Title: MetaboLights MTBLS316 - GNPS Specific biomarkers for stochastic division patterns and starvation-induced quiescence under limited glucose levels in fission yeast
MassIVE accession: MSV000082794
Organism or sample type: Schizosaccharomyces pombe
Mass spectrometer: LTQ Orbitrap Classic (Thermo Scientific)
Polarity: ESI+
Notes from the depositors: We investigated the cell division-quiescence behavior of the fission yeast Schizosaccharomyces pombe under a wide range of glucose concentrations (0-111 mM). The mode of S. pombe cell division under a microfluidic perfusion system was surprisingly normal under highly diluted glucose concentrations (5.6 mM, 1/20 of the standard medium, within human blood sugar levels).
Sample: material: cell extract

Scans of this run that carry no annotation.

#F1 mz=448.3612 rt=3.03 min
               m/z    intensidade [%]
=====================================
          133.0854                 10
          136.8304                  4
          139.8195                  4
          145.0554                  5
          151.0957                100
          185.8149                  5
          245.2222                  6
          263.2371                 23
          272.9305                  5
          281.2459                 34
          295.2703                  5
          307.0871                  6
          413.3246                 22
          434.8037                  5
          442.6634                  5

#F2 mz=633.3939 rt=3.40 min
               m/z    intensidade [%]
=====================================
          161.0298                  2
          213.0519                  4
          257.0765                  9
          301.1039                 15
          320.6658                  2
          345.1285                 12
          366.3981                  2
          389.1562                  7
          407.1668                  6
          433.1838                  3
          451.1914                100
          464.8596                  2

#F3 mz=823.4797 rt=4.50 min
               m/z    intensidade [%]
=====================================
          394.2338                 31
          412.2445                100
          426.2588                  5
          515.3431                 13

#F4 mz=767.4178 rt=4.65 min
               m/z    intensidade [%]
=====================================
          249.1974                  3
          269.2498                  3
          306.6799                  3
          308.2527                  3
          366.2022                 28
          384.2131                100
          398.2285                  4
          399.2285                  3
          487.3136                 13
          513.9171                  3
          695.5073                  3
          713.4096                  3

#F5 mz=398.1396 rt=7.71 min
               m/z    intensidade [%]
=====================================
          106.1138                  8
          109.9917                 14
          110.0607                  5
          118.0917                  5
          259.1187                  6
          268.0771                100
          283.9663                  5
          364.6684                  5
          387.9255                  5

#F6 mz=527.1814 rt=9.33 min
               m/z    intensidade [%]
=====================================
          160.8746                  4
          178.7926                  6
          189.9439                  5
          231.0456                  6
          268.0774                100
          359.3357                  4
          379.1088                 29
          380.1299                 20
          397.1188                 69
          519.2028                  5

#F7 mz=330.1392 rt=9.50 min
               m/z    intensidade [%]
=====================================
          102.1048                  4
          109.9934                 11
          112.9372                  4
          153.0402                 32
          166.7967                  4
          190.8486                  5
          190.8891                  4
          281.2210                  5
          285.0818                100

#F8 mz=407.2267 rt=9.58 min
               m/z    intensidade [%]
=====================================
          109.9934                 11
          133.9157                  4
          139.9039                  4
          166.8638                  4
          196.8665                  4
          213.1226                100
          294.3390                  4
          302.9160                  5
          310.1747                 95
          360.4309                  5
          374.3764                  4

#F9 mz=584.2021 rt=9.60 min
               m/z    intensidade [%]
=====================================
          308.0755                  3
          325.0983                100
          367.7911                  2
          436.1295                  8
          437.1494                 11
          451.1559                  2
          454.1404                 27
          476.3224                  2
          482.8294                  2
          491.3529                  2

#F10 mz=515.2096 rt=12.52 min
               m/z    intensidade [%]
=====================================
          169.9124                  6
          173.1118                  5
          181.0098                  6
          200.8846                  6
          212.9875                  5
          258.1089                100
          263.9767                  6
          272.1259                  7
          303.2827                  5
          361.2059                 14
          364.2894                  6
          380.1165                  5
          467.7023                  6
          474.9585                  5
          485.4857                  5

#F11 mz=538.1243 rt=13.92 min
               m/z    intensidade [%]
=====================================
          160.9188                  3
          185.1700                  3
          213.8319                  3
          223.8174                  3
          231.0425                 14
          306.0565                 27
          317.0246                 10
          322.2032                  3
          334.0509                100
          398.8320                  3
          409.0826                 43
          430.0206                  3

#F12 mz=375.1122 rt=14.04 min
               m/z    intensidade [%]
=====================================
          101.8891                  5
          109.9956                 13
          111.9320                  4
          142.1450                  5
          146.1379                  5
          208.2447                  4
          217.0627                  4
          243.0717                100
          250.7594                  5
          284.9308                  5
          321.0824                  6

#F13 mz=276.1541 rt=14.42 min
               m/z    intensidade [%]
=====================================
           98.8662                  6
          109.9969                 16
          155.8763                  5
          179.1581                  6
          213.1225                100
          242.7764                  6
          247.1525                  7

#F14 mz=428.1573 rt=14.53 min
               m/z    intensidade [%]
=====================================
          109.9961                 14
          133.9996                  5
          233.1064                  6
          281.7696                  6
          299.1165                100
          308.7436                  6
          407.6811                  6
